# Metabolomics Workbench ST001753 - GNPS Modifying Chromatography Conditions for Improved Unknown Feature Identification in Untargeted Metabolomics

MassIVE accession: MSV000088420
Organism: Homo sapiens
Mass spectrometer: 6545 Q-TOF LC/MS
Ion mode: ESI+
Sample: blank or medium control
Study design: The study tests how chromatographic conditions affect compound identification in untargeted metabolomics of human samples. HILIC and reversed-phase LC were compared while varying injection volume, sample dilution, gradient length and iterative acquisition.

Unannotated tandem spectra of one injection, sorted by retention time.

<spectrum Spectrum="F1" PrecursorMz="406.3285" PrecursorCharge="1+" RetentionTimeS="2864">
<peakList>
  <p moz="195.0992" i="10"/>
  <p moz="350.1743" i="6"/>
  <p moz="355.1374" i="8"/>
  <p moz="360.3235" i="100"/>
  <p moz="388.2121" i="5"/>
  <p moz="406.3291" i="50"/>
</peakList>
</spectrum>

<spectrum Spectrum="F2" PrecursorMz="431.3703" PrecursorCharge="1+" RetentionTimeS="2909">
<peakList>
  <p moz="73.0664" i="10"/>
  <p moz="82.9448" i="6"/>
  <p moz="133.0793" i="9"/>
  <p moz="151.1669" i="7"/>
  <p moz="161.0761" i="5"/>
  <p moz="210.1481" i="3"/>
  <p moz="213.9911" i="3"/>
  <p moz="305.2295" i="44"/>
  <p moz="357.1852" i="3"/>
  <p moz="371.1712" i="3"/>
  <p moz="378.9706" i="2"/>
  <p moz="431.3718" i="100"/>
</peakList>
</spectrum>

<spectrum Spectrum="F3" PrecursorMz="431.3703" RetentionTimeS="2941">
<peakList>
  <p moz="45.0454" i="3"/>
  <p moz="147.9990" i="5"/>
  <p moz="161.0795" i="16"/>
  <p moz="218.9177" i="5"/>
  <p moz="305.2302" i="31"/>
  <p moz="312.2764" i="2"/>
  <p moz="345.8751" i="2"/>
  <p moz="372.9179" i="2"/>
  <p moz="385.8710" i="2"/>
  <p moz="431.3711" i="100"/>
</peakList>
</spectrum>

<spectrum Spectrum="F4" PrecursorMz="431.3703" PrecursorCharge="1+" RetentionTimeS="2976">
<peakList>
  <p moz="151.1662" i="14"/>
  <p moz="179.9467" i="3"/>
  <p moz="305.2275" i="17"/>
  <p moz="305.2735" i="1"/>
  <p moz="312.2959" i="4"/>
  <p moz="317.1468" i="3"/>
  <p moz="320.2436" i="3"/>
  <p moz="376.7727" i="2"/>
  <p moz="385.8596" i="1"/>
  <p moz="429.0135" i="1"/>
  <p moz="431.3693" i="100"/>
</peakList>
</spectrum>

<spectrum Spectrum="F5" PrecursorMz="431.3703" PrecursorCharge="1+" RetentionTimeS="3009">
<peakList>
  <p moz="161.0784" i="31"/>
  <p moz="161.1179" i="1"/>
  <p moz="179.0873" i="4"/>
  <p moz="305.2305" i="28"/>
  <p moz="319.1366" i="7"/>
  <p moz="371.1613" i="1"/>
  <p moz="412.0690" i="3"/>
  <p moz="431.3711" i="100"/>
</peakList>
</spectrum>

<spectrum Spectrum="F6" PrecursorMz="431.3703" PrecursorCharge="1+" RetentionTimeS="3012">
<peakList>
  <p moz="131.0716" i="4"/>
  <p moz="133.0860" i="7"/>
  <p moz="133.1187" i="1"/>
  <p moz="161.0764" i="13"/>
  <p moz="179.0903" i="1"/>
  <p moz="305.2313" i="12"/>
  <p moz="312.2952" i="2"/>
  <p moz="431.3723" i="100"/>
</peakList>
</spectrum>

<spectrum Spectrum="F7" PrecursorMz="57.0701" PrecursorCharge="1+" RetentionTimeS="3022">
<peakList>
  <p moz="56.9627" i="100"/>
</peakList>
</spectrum>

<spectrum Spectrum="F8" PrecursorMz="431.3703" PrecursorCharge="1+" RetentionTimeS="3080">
<peakList>
  <p moz="151.1555" i="2"/>
  <p moz="161.0766" i="6"/>
  <p moz="179.0880" i="5"/>
  <p moz="221.1343" i="2"/>
  <p moz="305.2335" i="14"/>
  <p moz="312.3055" i="3"/>
  <p moz="326.3207" i="6"/>
  <p moz="329.2794" i="3"/>
  <p moz="431.3684" i="100"/>
</peakList>
</spectrum>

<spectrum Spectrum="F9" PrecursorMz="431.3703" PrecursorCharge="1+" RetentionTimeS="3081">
<peakList>
  <p moz="57.0697" i="7"/>
  <p moz="161.0646" i="2"/>
  <p moz="161.0766" i="4"/>
  <p moz="179.0888" i="10"/>
  <p moz="273.1216" i="2"/>
  <p moz="305.1910" i="3"/>
  <p moz="305.2303" i="16"/>
  <p moz="312.3029" i="4"/>
  <p moz="349.1736" i="3"/>
  <p moz="367.8086" i="4"/>
  <p moz="431.3707" i="100"/>
</peakList>
</spectrum>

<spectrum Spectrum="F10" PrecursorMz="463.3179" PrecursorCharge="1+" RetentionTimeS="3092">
<peakList>
  <p moz="45.0467" i="9"/>
  <p moz="188.0704" i="47"/>
  <p moz="247.8996" i="14"/>
  <p moz="279.0175" i="3"/>
  <p moz="317.8342" i="15"/>
  <p moz="317.8624" i="5"/>
  <p moz="385.2875" i="14"/>
  <p moz="417.2895" i="18"/>
  <p moz="446.3424" i="6"/>
  <p moz="463.3170" i="100"/>
</peakList>
</spectrum>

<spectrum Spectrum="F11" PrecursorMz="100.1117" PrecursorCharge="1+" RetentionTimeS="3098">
<peakList>
  <p moz="44.0503" i="62"/>
  <p moz="55.0547" i="100"/>
  <p moz="72.0810" i="34"/>
</peakList>
</spectrum>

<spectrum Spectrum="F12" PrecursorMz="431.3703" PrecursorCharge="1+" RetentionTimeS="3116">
<peakList>
  <p moz="45.0301" i="12"/>
  <p moz="45.0436" i="9"/>
  <p moz="121.1042" i="3"/>
  <p moz="151.1649" i="3"/>
  <p moz="161.0762" i="22"/>
  <p moz="179.0845" i="4"/>
  <p moz="305.2303" i="14"/>
  <p moz="306.2683" i="1"/>
  <p moz="346.8438" i="3"/>
  <p moz="349.1556" i="3"/>
  <p moz="385.3021" i="3"/>
  <p moz="396.2256" i="2"/>
  <p moz="431.3701" i="100"/>
</peakList>
</spectrum>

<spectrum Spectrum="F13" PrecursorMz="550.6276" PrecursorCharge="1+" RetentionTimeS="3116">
<peakList>
  <p moz="90.0578" i="4"/>
  <p moz="98.0990" i="18"/>
  <p moz="98.1377" i="2"/>
  <p moz="127.0706" i="12"/>
  <p moz="147.0429" i="1"/>
  <p moz="182.1479" i="1"/>
  <p moz="210.1413" i="3"/>
  <p moz="268.9905" i="4"/>
  <p moz="278.8969" i="5"/>
  <p moz="305.1530" i="18"/>
  <p moz="449.3556" i="3"/>
  <p moz="514.4759" i="2"/>
  <p moz="548.7435" i="3"/>
  <p moz="550.6306" i="100"/>
</peakList>
</spectrum>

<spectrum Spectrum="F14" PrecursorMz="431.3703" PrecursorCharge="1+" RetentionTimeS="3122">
<peakList>
  <p moz="122.9721" i="1"/>
  <p moz="151.1682" i="7"/>
  <p moz="161.0779" i="15"/>
  <p moz="177.1109" i="2"/>
  <p moz="179.0901" i="4"/>
  <p moz="219.1741" i="9"/>
  <p moz="305.2263" i="29"/>
  <p moz="312.2929" i="6"/>
  <p moz="321.2749" i="4"/>
  <p moz="431.3695" i="100"/>
</peakList>
</spectrum>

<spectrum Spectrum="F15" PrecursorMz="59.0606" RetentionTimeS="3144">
<peakList>
  <p moz="42.0343" i="100"/>
  <p moz="43.0292" i="4"/>
  <p moz="44.0373" i="10"/>
  <p moz="59.0606" i="13"/>
</peakList>
</spectrum>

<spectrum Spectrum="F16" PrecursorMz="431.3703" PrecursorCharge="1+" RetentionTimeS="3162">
<peakList>
  <p moz="151.1668" i="7"/>
  <p moz="161.0784" i="8"/>
  <p moz="179.0894" i="7"/>
  <p moz="211.0930" i="3"/>
  <p moz="293.1388" i="11"/>
  <p moz="305.1808" i="3"/>
  <p moz="305.2326" i="20"/>
  <p moz="305.2874" i="1"/>
  <p moz="312.3163" i="2"/>
  <p moz="325.0649" i="2"/>
  <p moz="431.3704" i="100"/>
</peakList>
</spectrum>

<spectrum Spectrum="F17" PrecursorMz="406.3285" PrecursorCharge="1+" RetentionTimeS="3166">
<peakList>
  <p moz="82.9459" i="6"/>
  <p moz="266.1759" i="8"/>
  <p moz="360.2887" i="5"/>
  <p moz="360.3225" i="100"/>
  <p moz="406.3285" i="32"/>
</peakList>
</spectrum>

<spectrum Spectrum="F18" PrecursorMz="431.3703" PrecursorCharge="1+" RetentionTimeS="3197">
<peakList>
  <p moz="45.0448" i="5"/>
  <p moz="161.0797" i="11"/>
  <p moz="179.0846" i="4"/>
  <p moz="305.2306" i="19"/>
  <p moz="357.3089" i="2"/>
  <p moz="413.2819" i="2"/>
  <p moz="431.3714" i="100"/>
</peakList>
</spectrum>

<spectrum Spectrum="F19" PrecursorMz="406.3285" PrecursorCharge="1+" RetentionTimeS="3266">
<peakList>
  <p moz="60.0577" i="7"/>
  <p moz="68.9942" i="11"/>
  <p moz="107.9653" i="5"/>
  <p moz="360.3226" i="100"/>
  <p moz="406.3292" i="71"/>
</peakList>
</spectrum>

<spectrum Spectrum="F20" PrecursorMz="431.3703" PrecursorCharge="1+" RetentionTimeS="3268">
<peakList>
  <p moz="40.9628" i="12"/>
  <p moz="43.0200" i="4"/>
  <p moz="64.9783" i="11"/>
  <p moz="80.9463" i="11"/>
  <p moz="87.0353" i="2"/>
  <p moz="161.0816" i="8"/>
  <p moz="161.1187" i="1"/>
  <p moz="179.0830" i="3"/>
  <p moz="305.2306" i="20"/>
  <p moz="305.2975" i="1"/>
  <p moz="308.8276" i="2"/>
  <p moz="384.8021" i="5"/>
  <p moz="431.3725" i="100"/>
</peakList>
</spectrum>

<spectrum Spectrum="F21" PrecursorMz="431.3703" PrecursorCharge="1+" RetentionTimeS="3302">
<peakList>
  <p moz="59.0481" i="3"/>
  <p moz="151.1662" i="8"/>
  <p moz="161.0713" i="3"/>
  <p moz="179.0848" i="15"/>
  <p moz="227.1199" i="4"/>
  <p moz="305.1959" i="19"/>
  <p moz="305.2282" i="42"/>
  <p moz="305.9492" i="2"/>
  <p moz="367.8406" i="2"/>
  <p moz="371.1651" i="7"/>
  <p moz="413.8253" i="2"/>
  <p moz="431.3700" i="100"/>
</peakList>
</spectrum>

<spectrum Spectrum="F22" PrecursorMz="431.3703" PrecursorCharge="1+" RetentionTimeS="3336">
<peakList>
  <p moz="57.0691" i="9"/>
  <p moz="89.0611" i="2"/>
  <p moz="119.0796" i="3"/>
  <p moz="119.1034" i="1"/>
  <p moz="123.0417" i="7"/>
  <p moz="123.0722" i="1"/>
  <p moz="160.8488" i="1"/>
  <p moz="161.0710" i="10"/>
  <p moz="179.0663" i="1"/>
  <p moz="294.2808" i="2"/>
  <p moz="305.2289" i="16"/>
  <p moz="414.0513" i="2"/>
  <p moz="431.3705" i="100"/>
</peakList>
</spectrum>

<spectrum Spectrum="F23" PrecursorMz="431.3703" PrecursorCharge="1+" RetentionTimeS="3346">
<peakList>
  <p moz="89.0621" i="6"/>
  <p moz="146.1195" i="9"/>
  <p moz="161.0775" i="6"/>
  <p moz="179.0904" i="3"/>
  <p moz="304.2981" i="10"/>
  <p moz="305.2322" i="34"/>
  <p moz="312.3094" i="7"/>
  <p moz="379.0706" i="3"/>
  <p moz="431.3724" i="100"/>
</peakList>
</spectrum>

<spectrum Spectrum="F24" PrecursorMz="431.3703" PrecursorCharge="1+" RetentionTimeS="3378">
<peakList>
  <p moz="133.0891" i="5"/>
  <p moz="146.1176" i="4"/>
  <p moz="161.0785" i="34"/>
  <p moz="294.8665" i="3"/>
  <p moz="305.2315" i="20"/>
  <p moz="431.3699" i="100"/>
</peakList>
</spectrum>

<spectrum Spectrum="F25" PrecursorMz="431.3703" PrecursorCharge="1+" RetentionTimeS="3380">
<peakList>
  <p moz="59.0614" i="9"/>
  <p moz="123.0802" i="2"/>
  <p moz="162.0806" i="5"/>
  <p moz="179.0886" i="20"/>
  <p moz="261.8652" i="5"/>
  <p moz="287.9091" i="2"/>
  <p moz="305.2284" i="37"/>
  <p moz="305.2737" i="3"/>
  <p moz="396.1567" i="3"/>
  <p moz="413.8052" i="3"/>
  <p moz="431.3725" i="100"/>
</peakList>
</spectrum>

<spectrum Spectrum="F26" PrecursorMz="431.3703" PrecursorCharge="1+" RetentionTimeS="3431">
<peakList>
  <p moz="89.0597" i="3"/>
  <p moz="119.0764" i="13"/>
  <p moz="151.1676" i="3"/>
  <p moz="161.0782" i="5"/>
  <p moz="179.0866" i="6"/>
  <p moz="190.1700" i="8"/>
  <p moz="283.1588" i="2"/>
  <p moz="305.2268" i="15"/>
  <p moz="305.2839" i="1"/>
  <p moz="321.1992" i="1"/>
  <p moz="342.2579" i="4"/>
  <p moz="371.0607" i="1"/>
  <p moz="388.2062" i="3"/>
  <p moz="431.3703" i="100"/>
</peakList>
</spectrum>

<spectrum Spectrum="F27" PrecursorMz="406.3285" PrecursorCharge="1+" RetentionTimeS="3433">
<peakList>
  <p moz="147.1056" i="11"/>
  <p moz="274.9904" i="9"/>
  <p moz="360.3219" i="100"/>
  <p moz="388.2485" i="8"/>
  <p moz="406.3257" i="84"/>
</peakList>
</spectrum>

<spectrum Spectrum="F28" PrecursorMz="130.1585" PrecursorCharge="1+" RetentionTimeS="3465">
<peakList>
  <p moz="56.8544" i="11"/>
  <p moz="57.0696" i="100"/>
  <p moz="58.0638" i="81"/>
  <p moz="58.0943" i="4"/>
  <p moz="74.2205" i="16"/>
  <p moz="130.1604" i="43"/>
</peakList>
</spectrum>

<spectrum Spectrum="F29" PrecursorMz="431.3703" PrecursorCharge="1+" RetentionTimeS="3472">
<peakList>
  <p moz="46.0409" i="6"/>
  <p moz="161.0755" i="10"/>
  <p moz="305.2329" i="21"/>
  <p moz="311.2952" i="11"/>
  <p moz="316.8425" i="8"/>
  <p moz="370.8527" i="5"/>
  <p moz="385.8537" i="1"/>
  <p moz="413.3230" i="5"/>
  <p moz="413.3619" i="1"/>
  <p moz="431.3706" i="100"/>
</peakList>
</spectrum>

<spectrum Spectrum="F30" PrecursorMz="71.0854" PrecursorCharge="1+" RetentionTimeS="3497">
<peakList>
  <p moz="42.0338" i="100"/>
</peakList>
</spectrum>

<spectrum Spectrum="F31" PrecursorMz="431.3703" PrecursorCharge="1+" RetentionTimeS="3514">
<peakList>
  <p moz="161.0775" i="16"/>
  <p moz="161.1060" i="1"/>
  <p moz="161.1352" i="1"/>
  <p moz="215.1223" i="1"/>
  <p moz="305.2277" i="17"/>
  <p moz="305.2783" i="1"/>
  <p moz="305.8425" i="1"/>
  <p moz="311.2957" i="1"/>
  <p moz="333.2349" i="1"/>
  <p moz="349.1227" i="2"/>
  <p moz="391.0960" i="1"/>
  <p moz="431.3700" i="100"/>
</peakList>
</spectrum>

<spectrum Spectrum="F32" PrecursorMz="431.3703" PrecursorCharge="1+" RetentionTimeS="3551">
<peakList>
  <p moz="119.0855" i="12"/>
  <p moz="129.0484" i="3"/>
  <p moz="133.0874" i="8"/>
  <p moz="161.0702" i="4"/>
  <p moz="179.0846" i="2"/>
  <p moz="260.8369" i="11"/>
  <p moz="260.8527" i="4"/>
  <p moz="265.0972" i="3"/>
  <p moz="283.2127" i="2"/>
  <p moz="305.2279" i="23"/>
  <p moz="311.2959" i="3"/>
  <p moz="431.3721" i="100"/>
</peakList>
</spectrum>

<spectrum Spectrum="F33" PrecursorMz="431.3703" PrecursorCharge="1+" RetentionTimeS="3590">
<peakList>
  <p moz="64.9770" i="13"/>
  <p moz="90.9724" i="4"/>
  <p moz="99.0398" i="3"/>
  <p moz="114.0881" i="8"/>
  <p moz="164.9198" i="5"/>
  <p moz="164.9327" i="2"/>
  <p moz="300.8357" i="8"/>
  <p moz="305.2301" i="35"/>
  <p moz="309.2717" i="2"/>
  <p moz="395.3929" i="6"/>
  <p moz="431.3681" i="100"/>
</peakList>
</spectrum>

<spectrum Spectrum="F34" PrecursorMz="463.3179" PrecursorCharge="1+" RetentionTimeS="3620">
<peakList>
  <p moz="45.0458" i="58"/>
  <p moz="45.0670" i="5"/>
  <p moz="81.0691" i="26"/>
  <p moz="127.8951" i="6"/>
  <p moz="272.0889" i="17"/>
  <p moz="336.3889" i="4"/>
  <p moz="386.1735" i="10"/>
  <p moz="403.2072" i="46"/>
  <p moz="403.2838" i="3"/>
  <p moz="463.3158" i="100"/>
</peakList>
</spectrum>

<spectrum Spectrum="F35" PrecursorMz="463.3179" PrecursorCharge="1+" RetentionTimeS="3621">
<peakList>
  <p moz="71.0875" i="100"/>
  <p moz="89.0612" i="29"/>
  <p moz="164.9206" i="92"/>
  <p moz="173.1296" i="62"/>
  <p moz="463.3150" i="80"/>
</peakList>
</spectrum>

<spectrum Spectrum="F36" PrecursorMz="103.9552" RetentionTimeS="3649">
<peakList>
  <p moz="42.3538" i="24"/>
  <p moz="63.0182" i="100"/>
</peakList>
</spectrum>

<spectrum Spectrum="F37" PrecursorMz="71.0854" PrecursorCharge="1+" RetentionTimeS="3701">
<peakList>
  <p moz="41.0400" i="100"/>
  <p moz="41.0641" i="4"/>
</peakList>
</spectrum>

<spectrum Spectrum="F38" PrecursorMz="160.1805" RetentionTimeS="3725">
<peakList>
  <p moz="44.0524" i="11"/>
  <p moz="72.0800" i="100"/>
</peakList>
</spectrum>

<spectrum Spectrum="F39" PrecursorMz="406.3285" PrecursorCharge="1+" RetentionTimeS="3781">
<peakList>
  <p moz="113.0607" i="16"/>
  <p moz="360.3228" i="100"/>
  <p moz="360.3835" i="6"/>
  <p moz="360.7052" i="6"/>
  <p moz="406.3321" i="66"/>
</peakList>
</spectrum>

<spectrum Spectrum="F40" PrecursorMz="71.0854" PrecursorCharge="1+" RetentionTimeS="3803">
<peakList>
  <p moz="70.9427" i="100"/>
  <p moz="71.0578" i="62"/>
  <p moz="71.0904" i="5"/>
</peakList>
</spectrum>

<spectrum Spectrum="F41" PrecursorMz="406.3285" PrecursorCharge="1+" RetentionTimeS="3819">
<peakList>
  <p moz="117.0566" i="15"/>
  <p moz="360.3195" i="100"/>
  <p moz="360.9968" i="4"/>
  <p moz="406.3285" i="49"/>
</peakList>
</spectrum>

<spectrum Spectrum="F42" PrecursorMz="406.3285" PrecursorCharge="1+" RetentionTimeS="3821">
<peakList>
  <p moz="45.0348" i="20"/>
  <p moz="113.0571" i="4"/>
  <p moz="168.1041" i="7"/>
  <p moz="222.1151" i="5"/>
  <p moz="360.2898" i="6"/>
  <p moz="360.3223" i="94"/>
  <p moz="406.3296" i="100"/>
</peakList>
</spectrum>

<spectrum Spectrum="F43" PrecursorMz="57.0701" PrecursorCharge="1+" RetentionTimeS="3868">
<peakList>
  <p moz="54.0412" i="100"/>
</peakList>
</spectrum>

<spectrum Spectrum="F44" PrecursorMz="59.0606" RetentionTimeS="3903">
<peakList>
  <p moz="42.0345" i="100"/>
  <p moz="43.0286" i="7"/>
  <p moz="44.0371" i="12"/>
</peakList>
</spectrum>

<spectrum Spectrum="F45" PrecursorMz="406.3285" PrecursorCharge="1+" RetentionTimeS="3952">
<peakList>
  <p moz="190.9158" i="5"/>
  <p moz="283.2589" i="22"/>
  <p moz="336.2049" i="8"/>
  <p moz="360.3213" i="100"/>
  <p moz="388.7360" i="9"/>
  <p moz="406.3279" i="67"/>
</peakList>
</spectrum>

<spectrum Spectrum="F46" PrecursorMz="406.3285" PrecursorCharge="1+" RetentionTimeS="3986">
<peakList>
  <p moz="190.0491" i="5"/>
  <p moz="284.0995" i="11"/>
  <p moz="325.8105" i="25"/>
  <p moz="360.3204" i="85"/>
  <p moz="360.3667" i="9"/>
  <p moz="361.0148" i="3"/>
  <p moz="365.1397" i="13"/>
  <p moz="366.1577" i="32"/>
  <p moz="388.0901" i="4"/>
  <p moz="406.3264" i="100"/>
</peakList>
</spectrum>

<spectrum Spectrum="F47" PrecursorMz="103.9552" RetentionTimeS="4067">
<peakList>
  <p moz="44.0495" i="57"/>
  <p moz="58.0608" i="100"/>
  <p moz="58.0874" i="9"/>
  <p moz="62.9295" i="37"/>
  <p moz="62.9499" i="5"/>
</peakList>
</spectrum>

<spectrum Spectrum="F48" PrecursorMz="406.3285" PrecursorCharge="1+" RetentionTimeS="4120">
<peakList>
  <p moz="82.9428" i="5"/>
  <p moz="89.0625" i="14"/>
  <p moz="214.9174" i="6"/>
  <p moz="293.1748" i="12"/>
  <p moz="360.3231" i="100"/>
  <p moz="365.1426" i="14"/>
  <p moz="406.3319" i="24"/>
</peakList>
</spectrum>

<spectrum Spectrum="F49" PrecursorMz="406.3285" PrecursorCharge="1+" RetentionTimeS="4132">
<peakList>
  <p moz="45.0440" i="22"/>
  <p moz="360.3244" i="95"/>
  <p moz="406.3313" i="100"/>
</peakList>
</spectrum>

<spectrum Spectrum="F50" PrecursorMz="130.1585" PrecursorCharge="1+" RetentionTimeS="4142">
<peakList>
  <p moz="41.0378" i="34"/>
  <p moz="57.0704" i="100"/>
  <p moz="120.9634" i="38"/>
  <p moz="130.1573" i="53"/>
</peakList>
</spectrum>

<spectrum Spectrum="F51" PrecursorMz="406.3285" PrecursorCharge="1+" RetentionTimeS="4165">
<peakList>
  <p moz="83.0402" i="51"/>
  <p moz="83.0655" i="8"/>
  <p moz="100.0748" i="14"/>
  <p moz="239.2404" i="15"/>
  <p moz="359.0632" i="10"/>
  <p moz="360.3209" i="100"/>
  <p moz="361.2838" i="11"/>
</peakList>
</spectrum>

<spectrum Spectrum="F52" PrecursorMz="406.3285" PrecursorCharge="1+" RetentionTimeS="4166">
<peakList>
  <p moz="101.0967" i="50"/>
  <p moz="144.0799" i="11"/>
  <p moz="360.3228" i="100"/>
  <p moz="406.3265" i="93"/>
</peakList>
</spectrum>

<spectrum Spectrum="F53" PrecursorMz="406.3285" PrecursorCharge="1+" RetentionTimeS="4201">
<peakList>
  <p moz="283.2677" i="13"/>
  <p moz="297.8403" i="24"/>
  <p moz="360.3222" i="100"/>
  <p moz="406.3309" i="26"/>
</peakList>
</spectrum>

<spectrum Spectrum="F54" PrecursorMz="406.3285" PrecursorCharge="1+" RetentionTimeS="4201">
<peakList>
  <p moz="68.9940" i="27"/>
  <p moz="195.0891" i="17"/>
  <p moz="318.7948" i="21"/>
  <p moz="360.2144" i="4"/>
  <p moz="360.3217" i="100"/>
  <p moz="360.3634" i="8"/>
  <p moz="360.9231" i="9"/>
  <p moz="362.0264" i="5"/>
  <p moz="362.3438" i="5"/>
  <p moz="363.4227" i="7"/>
  <p moz="365.1613" i="5"/>
  <p moz="406.3312" i="49"/>
</peakList>
</spectrum>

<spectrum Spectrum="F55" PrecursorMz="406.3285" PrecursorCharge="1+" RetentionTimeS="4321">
<peakList>
  <p moz="360.3233" i="100"/>
  <p moz="360.3766" i="8"/>
  <p moz="365.1017" i="17"/>
  <p moz="406.3282" i="68"/>
</peakList>
</spectrum>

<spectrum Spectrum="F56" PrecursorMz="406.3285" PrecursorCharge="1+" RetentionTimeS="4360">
<peakList>
  <p moz="144.9288" i="21"/>
  <p moz="277.8254" i="5"/>
  <p moz="292.8963" i="26"/>
  <p moz="360.3251" i="97"/>
  <p moz="406.3315" i="100"/>
</peakList>
</spectrum>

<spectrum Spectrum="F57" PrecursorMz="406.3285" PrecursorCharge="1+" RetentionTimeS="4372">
<peakList>
  <p moz="80.9495" i="12"/>
  <p moz="360.3233" i="100"/>
  <p moz="406.3291" i="52"/>
</peakList>
</spectrum>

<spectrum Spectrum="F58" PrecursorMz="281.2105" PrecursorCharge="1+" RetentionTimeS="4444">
<peakList>
  <p moz="43.0558" i="47"/>
  <p moz="57.0716" i="100"/>
  <p moz="71.0871" i="65"/>
  <p moz="81.0713" i="72"/>
  <p moz="85.1027" i="15"/>
  <p moz="109.0656" i="19"/>
  <p moz="127.0670" i="6"/>
</peakList>
</spectrum>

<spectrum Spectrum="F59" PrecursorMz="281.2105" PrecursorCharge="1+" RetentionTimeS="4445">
<peakList>
  <p moz="43.0558" i="100"/>
  <p moz="57.0717" i="72"/>
  <p moz="71.0865" i="93"/>
  <p moz="81.0713" i="57"/>
  <p moz="85.1025" i="44"/>
  <p moz="109.0672" i="18"/>
  <p moz="123.0438" i="6"/>
  <p moz="127.0756" i="7"/>
  <p moz="155.0705" i="5"/>
  <p moz="199.1494" i="4"/>
</peakList>
</spectrum>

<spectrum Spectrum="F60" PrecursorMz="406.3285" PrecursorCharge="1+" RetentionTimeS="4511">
<peakList>
  <p moz="68.9930" i="26"/>
  <p moz="97.0660" i="15"/>
  <p moz="313.8263" i="16"/>
  <p moz="344.1578" i="13"/>
  <p moz="360.3230" i="100"/>
  <p moz="406.3307" i="74"/>
</peakList>
</spectrum>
